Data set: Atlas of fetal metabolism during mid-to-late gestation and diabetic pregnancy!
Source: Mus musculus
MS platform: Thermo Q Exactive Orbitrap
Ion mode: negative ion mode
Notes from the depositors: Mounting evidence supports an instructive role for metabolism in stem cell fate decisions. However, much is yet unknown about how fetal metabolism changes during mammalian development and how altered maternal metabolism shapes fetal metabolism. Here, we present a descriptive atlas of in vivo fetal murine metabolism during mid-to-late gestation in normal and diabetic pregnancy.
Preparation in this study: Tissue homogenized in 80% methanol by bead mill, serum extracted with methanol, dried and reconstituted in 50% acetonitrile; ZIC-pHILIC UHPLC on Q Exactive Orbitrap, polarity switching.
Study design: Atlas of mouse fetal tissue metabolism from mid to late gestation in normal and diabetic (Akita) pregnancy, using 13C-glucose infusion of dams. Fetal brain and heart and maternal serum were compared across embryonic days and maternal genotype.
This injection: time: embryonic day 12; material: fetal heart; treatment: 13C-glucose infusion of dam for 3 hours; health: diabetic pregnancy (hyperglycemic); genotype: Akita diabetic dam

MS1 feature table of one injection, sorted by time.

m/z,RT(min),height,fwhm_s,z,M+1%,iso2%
292.140,3.05,2.1e4,28,-,-,-
257.176,3.05,2.0e4,25,-,-,-
121.062,3.10,2.5e5,12,-,-,-
172.097,3.10,9.5e4,62,-,-,-
227.066,3.10,8.8e4,37,1,26,-
182.955,3.10,8.1e4,24,-,-,-
255.088,3.10,5.3e4,28,-,-,-
158.126,3.10,3.7e4,59,-,-,-
336.036,3.10,3.1e4,15,-,-,-
356.280,3.10,3.1e4,21,-,-,-
298.246,3.10,3.0e4,12,-,-,-
211.133,3.10,2.4e4,18,-,-,-
270.215,3.10,2.0e4,15,-,-,-
138.018,3.15,2.2e5,40,-,-,-
213.011,3.15,1.2e5,47,2,34,-
168.065,3.15,7.8e4,50,-,-,-
217.119,3.15,6.9e4,34,-,-,-
158.045,3.15,2.9e4,51,-,-,-
203.055,3.15,2.5e4,69,-,-,-
252.087,3.15,2.3e4,47,-,-,-
704.392,3.20,7.0e4,31,-,-,-
119.975,3.20,3.6e4,19,-,-,-
201.087,3.20,3.4e4,47,-,-,-
162.076,3.20,3.2e4,40,-,-,-
145.013,3.20,3.1e4,34,-,-,-
204.066,3.25,1.6e5,34,1,13,-
207.065,3.25,7.6e4,31,-,-,-
254.080,3.25,4.6e4,41,-,-,-
325.107,3.25,4.5e4,44,-,-,-
199.133,3.25,2.2e4,22,-,-,-
182.945,3.25,2.1e4,48,-,-,-
231.087,3.25,1.6e4,22,-,-,-
136.990,3.30,1.4e5,31,-,-,-
198.076,3.30,5.0e4,54,-,-,-
446.177,3.30,3.8e4,22,-,-,-
243.134,3.30,2.2e4,79,-,-,-
436.114,3.35,1.4e5,38,1,16,34
142.997,3.35,1.3e5,16,-,-,-
239.016,3.35,8.1e4,35,-,-,-
115.002,3.35,7.1e4,19,-,-,-
